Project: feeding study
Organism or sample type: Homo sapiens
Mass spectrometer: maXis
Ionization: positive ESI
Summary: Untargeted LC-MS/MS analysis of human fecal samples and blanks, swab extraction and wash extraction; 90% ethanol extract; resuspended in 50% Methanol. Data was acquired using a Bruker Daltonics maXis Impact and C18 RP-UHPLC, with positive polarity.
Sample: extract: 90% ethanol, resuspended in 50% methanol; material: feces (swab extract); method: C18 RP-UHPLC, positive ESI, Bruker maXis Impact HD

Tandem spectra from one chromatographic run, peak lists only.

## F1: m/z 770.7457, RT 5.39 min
# mass/charge height
73.033 0.11
80.059 0.11
87.049 0.15
89.064 0.61
102.073 0.30
113.065 0.04
117.097 0.07
124.087 0.32
131.077 0.07
133.092 1.00
134.096 0.06
144.084 0.10
146.101 0.18
155.106 0.12
166.098 0.09
168.115 0.07
175.105 0.06
177.121 0.42
188.113 0.04
190.130 0.04
199.136 0.05
221.149 0.10

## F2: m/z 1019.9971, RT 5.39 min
# mass/charge height
80.059 0.05
87.048 0.14
89.064 0.48
102.073 0.14
113.065 0.05
117.097 0.09
124.086 0.21
131.076 0.10
133.092 1.00
134.096 0.08
144.084 0.07
146.101 0.15
155.107 0.16
166.098 0.07
168.116 0.10
175.105 0.11
177.121 0.58
178.123 0.05
190.129 0.05
199.135 0.07
221.149 0.15
265.178 0.06

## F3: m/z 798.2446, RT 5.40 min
# mass/charge height
73.030 0.09
80.056 0.10
87.046 0.14
89.062 0.57
102.069 0.29
113.062 0.04
117.093 0.06
124.083 0.34
131.072 0.08
133.088 1.00
134.091 0.06
144.079 0.05
146.096 0.21
155.101 0.14
166.092 0.04
168.110 0.07
175.099 0.06
177.115 0.46
178.118 0.04
199.128 0.05
221.142 0.11
265.168 0.03

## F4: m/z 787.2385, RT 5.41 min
# mass/charge height
73.030 0.09
80.056 0.10
87.046 0.14
89.061 0.54
102.069 0.32
113.061 0.05
117.093 0.08
124.083 0.32
131.072 0.07
133.088 1.00
134.091 0.06
144.079 0.04
146.096 0.21
155.101 0.14
159.104 0.03
166.092 0.03
168.109 0.08
175.099 0.06
177.115 0.43
178.119 0.04
199.128 0.05
221.141 0.11

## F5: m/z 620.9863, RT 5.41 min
# mass/charge height
73.030 0.21
80.056 0.18
87.046 0.18
89.061 0.71
102.069 0.39
111.075 0.06
113.062 0.04
115.077 0.03
117.093 0.06
124.083 0.39
131.072 0.06
133.088 1.00
134.091 0.06
146.096 0.16
155.101 0.10
159.104 0.04
168.109 0.03
175.099 0.04
177.115 0.37
178.118 0.03
221.142 0.05
540.016 0.03

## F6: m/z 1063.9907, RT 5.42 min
# mass/charge height
87.046 0.12
89.062 0.46
102.069 0.14
113.061 0.06
117.093 0.09
124.083 0.20
131.073 0.10
133.088 1.00
134.092 0.07
144.079 0.07
146.096 0.15
155.101 0.11
159.104 0.05
166.093 0.06
168.110 0.09
175.100 0.09
177.115 0.54
178.118 0.05
190.123 0.04
199.128 0.07
221.142 0.15
265.168 0.06

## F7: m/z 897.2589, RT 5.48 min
# mass/charge height
73.026 0.06
80.052 0.06
87.041 0.13
89.057 0.51
102.064 0.23
113.056 0.05
117.087 0.09
124.076 0.30
131.065 0.09
133.081 1.00
134.085 0.06
144.072 0.07
146.089 0.21
155.094 0.14
166.084 0.06
168.101 0.09
175.090 0.08
177.106 0.50
178.109 0.04
199.118 0.06
221.130 0.13
265.155 0.05

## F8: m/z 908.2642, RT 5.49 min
# mass/charge height
73.027 0.06
80.052 0.06
87.041 0.13
89.057 0.48
102.064 0.21
113.056 0.06
117.087 0.09
124.076 0.29
131.066 0.09
133.081 1.00
134.085 0.06
144.072 0.07
146.089 0.21
155.093 0.13
159.095 0.05
166.084 0.06
168.101 0.10
175.089 0.08
177.106 0.53
178.109 0.05
199.118 0.07
221.130 0.14

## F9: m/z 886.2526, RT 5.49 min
# mass/charge height
73.026 0.05
80.052 0.07
87.041 0.14
89.057 0.49
102.064 0.24
113.056 0.05
117.087 0.08
124.076 0.32
131.066 0.09
133.081 1.00
134.085 0.05
144.072 0.06
146.089 0.19
155.094 0.14
159.096 0.04
166.084 0.06
168.101 0.10
175.090 0.07
177.106 0.48
190.113 0.04
199.118 0.05
221.130 0.13

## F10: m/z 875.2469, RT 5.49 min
# mass/charge height
73.026 0.05
80.052 0.08
87.041 0.14
89.057 0.50
102.064 0.21
117.087 0.07
124.076 0.34
131.065 0.08
133.081 1.00
134.085 0.07
144.072 0.07
146.089 0.21
155.093 0.13
159.096 0.04
166.084 0.07
168.101 0.09
175.090 0.08
177.106 0.43
178.109 0.04
188.097 0.04
199.118 0.05
221.130 0.13

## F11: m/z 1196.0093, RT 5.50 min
# mass/charge height
87.041 0.12
89.057 0.47
102.064 0.09
113.056 0.06
117.087 0.09
124.076 0.15
131.066 0.11
133.081 1.00
134.084 0.06
144.072 0.05
146.088 0.11
155.093 0.07
159.095 0.05
166.084 0.09
168.100 0.07
175.090 0.10
177.106 0.54
188.097 0.06
199.118 0.06
221.130 0.16
265.156 0.07
309.180 0.05

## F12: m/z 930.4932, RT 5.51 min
# mass/charge height
73.024 0.05
80.049 0.06
87.038 0.13
89.054 0.47
102.061 0.20
113.052 0.05
117.083 0.09
124.072 0.27
131.061 0.09
133.076 1.00
134.079 0.07
144.066 0.09
146.083 0.18
155.088 0.11
159.090 0.04
166.078 0.07
168.095 0.10
175.083 0.08
177.099 0.51
188.090 0.05
199.111 0.05
221.122 0.13

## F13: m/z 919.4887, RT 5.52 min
# mass/charge height
73.024 0.05
80.049 0.08
87.038 0.14
89.054 0.49
102.060 0.21
113.052 0.05
117.083 0.09
124.072 0.29
131.061 0.09
133.076 1.00
144.067 0.09
146.083 0.19
155.088 0.12
166.078 0.08
168.095 0.10
175.083 0.09
177.099 0.52
188.089 0.06
190.106 0.04
199.111 0.06
221.122 0.13
265.145 0.05

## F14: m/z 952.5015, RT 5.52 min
# mass/charge height
73.024 0.05
80.049 0.06
87.038 0.12
89.054 0.54
102.061 0.18
113.052 0.06
117.082 0.09
124.072 0.26
131.061 0.10
133.076 1.00
134.079 0.06
144.066 0.10
146.083 0.19
155.088 0.12
166.078 0.10
168.095 0.11
175.083 0.09
177.099 0.53
188.090 0.07
199.111 0.06
221.122 0.15
265.145 0.05

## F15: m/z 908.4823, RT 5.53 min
# mass/charge height
73.024 0.05
80.049 0.08
87.038 0.12
89.054 0.46
102.060 0.20
113.051 0.05
115.067 0.05
117.083 0.08
124.072 0.27
131.062 0.08
133.076 1.00
134.080 0.05
144.066 0.10
146.083 0.18
155.087 0.12
166.078 0.08
168.095 0.08
175.083 0.08
177.099 0.51
188.090 0.07
199.111 0.06
221.122 0.12

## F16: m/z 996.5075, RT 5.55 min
# mass/charge height
87.037 0.12
89.052 0.49
102.059 0.15
117.081 0.11
124.070 0.22
131.059 0.09
133.075 1.00
134.078 0.06
144.065 0.16
146.082 0.17
155.086 0.09
159.089 0.06
166.076 0.18
168.093 0.07
175.081 0.10
177.097 0.58
188.087 0.13
190.104 0.05
210.099 0.07
221.119 0.16
232.110 0.06
265.142 0.06

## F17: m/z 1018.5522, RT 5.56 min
# mass/charge height
73.025 0.05
87.039 0.11
89.055 0.51
102.062 0.14
117.084 0.11
124.074 0.20
131.063 0.07
133.079 1.00
134.082 0.09
144.069 0.17
146.086 0.14
155.090 0.07
159.093 0.06
166.081 0.18
168.097 0.07
175.086 0.09
177.102 0.55
188.093 0.12
199.114 0.06
210.104 0.08
221.125 0.17
232.117 0.07

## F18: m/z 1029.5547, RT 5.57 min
# mass/charge height
87.039 0.14
89.055 0.53
102.062 0.11
113.053 0.06
117.084 0.10
124.073 0.17
131.062 0.10
133.078 1.00
134.082 0.06
144.069 0.19
146.086 0.14
155.090 0.07
166.080 0.16
168.097 0.07
175.087 0.09
177.102 0.51
188.092 0.15
210.104 0.10
221.126 0.16
232.116 0.08
254.128 0.06
265.150 0.06

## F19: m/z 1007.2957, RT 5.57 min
# mass/charge height
87.039 0.12
89.055 0.50
102.062 0.10
117.084 0.09
124.074 0.20
131.063 0.07
133.078 1.00
134.082 0.07
144.069 0.21
146.085 0.12
155.090 0.10
159.093 0.05
166.081 0.18
168.098 0.08
175.086 0.08
177.102 0.56
188.093 0.14
199.115 0.06
210.104 0.09
221.125 0.19
232.117 0.09
265.148 0.06

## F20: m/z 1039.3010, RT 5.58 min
# mass/charge height
87.040 0.13
89.055 0.49
102.063 0.11
113.054 0.08
117.084 0.13
124.074 0.16
131.063 0.11
133.078 1.00
134.081 0.06
144.068 0.19
146.086 0.15
155.089 0.09
166.081 0.21
168.097 0.08
175.086 0.10
177.102 0.52
178.106 0.06
188.093 0.17
210.105 0.11
221.126 0.19
232.116 0.09
265.150 0.06

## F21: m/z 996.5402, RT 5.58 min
# mass/charge height
87.039 0.11
89.055 0.51
102.062 0.17
113.054 0.07
117.084 0.11
124.074 0.21
131.063 0.07
133.078 1.00
144.069 0.16
146.085 0.16
155.091 0.07
157.076 0.07
166.080 0.23
168.097 0.09
175.086 0.11
177.102 0.54
178.105 0.06
188.092 0.15
210.103 0.11
221.125 0.16
232.115 0.07
254.130 0.07

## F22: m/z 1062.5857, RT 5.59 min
# mass/charge height
87.041 0.13
89.057 0.52
102.064 0.12
113.056 0.08
117.087 0.08
124.076 0.17
131.065 0.07
133.081 1.00
144.071 0.19
146.088 0.13
155.093 0.07
166.084 0.20
168.100 0.08
175.090 0.10
177.105 0.49
188.096 0.15
199.117 0.07
210.109 0.09
221.129 0.14
254.133 0.10
265.155 0.07
1062.570 0.29

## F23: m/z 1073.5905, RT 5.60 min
# mass/charge height
87.041 0.15
89.057 0.49
102.064 0.09
113.055 0.10
117.087 0.12
124.076 0.15
131.065 0.14
133.081 1.00
134.084 0.08
144.071 0.22
146.089 0.12
155.093 0.09
166.085 0.21
175.090 0.10
177.106 0.45
188.097 0.19
201.105 0.07
210.109 0.12
221.132 0.17
254.133 0.07
299.128 0.07
1073.576 0.27

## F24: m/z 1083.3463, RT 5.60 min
# mass/charge height
87.041 0.15
89.057 0.44
102.065 0.10
113.055 0.05
117.089 0.07
124.076 0.17
131.066 0.15
133.081 1.00
134.084 0.07
144.071 0.22
146.090 0.10
159.095 0.07
166.084 0.16
175.090 0.12
177.105 0.49
188.097 0.24
190.113 0.07
199.119 0.07
201.104 0.06
210.107 0.12
221.131 0.17
232.120 0.11

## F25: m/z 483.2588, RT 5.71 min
# mass/charge height
93.070 0.02
103.040 0.04
121.064 0.03
123.042 0.06
123.083 0.04
137.059 0.04
139.076 0.03
162.114 1.00
163.075 0.03
163.116 0.12
181.084 0.08
209.080 0.05
237.113 0.04
255.122 0.02
267.120 0.03
277.141 0.03
322.153 0.05
323.152 0.03
339.271 0.03
424.184 0.10
425.186 0.06
483.258 0.03

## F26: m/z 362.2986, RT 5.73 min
# mass/charge height
91.053 0.05
117.068 0.04
119.084 1.00
120.087 0.09
242.207 0.23
244.224 0.03
362.299 0.13

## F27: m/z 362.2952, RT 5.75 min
# mass/charge height
91.052 0.59
92.055 0.04
119.082 0.34
120.086 0.03
242.204 0.06
270.235 0.84
271.238 0.13
362.295 1.00

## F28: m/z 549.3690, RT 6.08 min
# mass/charge height
89.059 0.19
123.042 0.20
123.080 0.19
124.079 0.13
133.085 0.19
137.059 0.16
143.104 0.12
165.094 0.15
176.111 0.12
181.082 0.14
197.079 0.13
209.078 0.12
223.093 0.12
255.120 0.13
324.186 0.14
368.214 0.16
412.187 0.18
412.232 0.34
468.297 1.00
469.299 0.29
470.298 0.12
547.382 0.63

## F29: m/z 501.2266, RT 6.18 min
# mass/charge height
97.065 0.08
107.088 0.07
109.065 0.08
111.080 0.07
113.059 0.07
123.041 0.18
123.080 0.19
137.057 0.12
138.066 0.09
142.938 1.00
157.083 0.07
163.070 0.08
179.067 0.07
179.107 0.08
181.084 0.21
197.077 0.13
207.059 0.08
209.077 0.09
225.075 0.07
237.107 0.08
251.124 0.14
353.202 0.07

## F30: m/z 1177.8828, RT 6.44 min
# mass/charge height
339.268 0.06
357.279 1.00
358.282 0.28
359.285 0.04
375.289 0.19
376.292 0.05
393.299 0.02
767.581 0.03
785.591 0.16
786.594 0.09
787.598 0.02
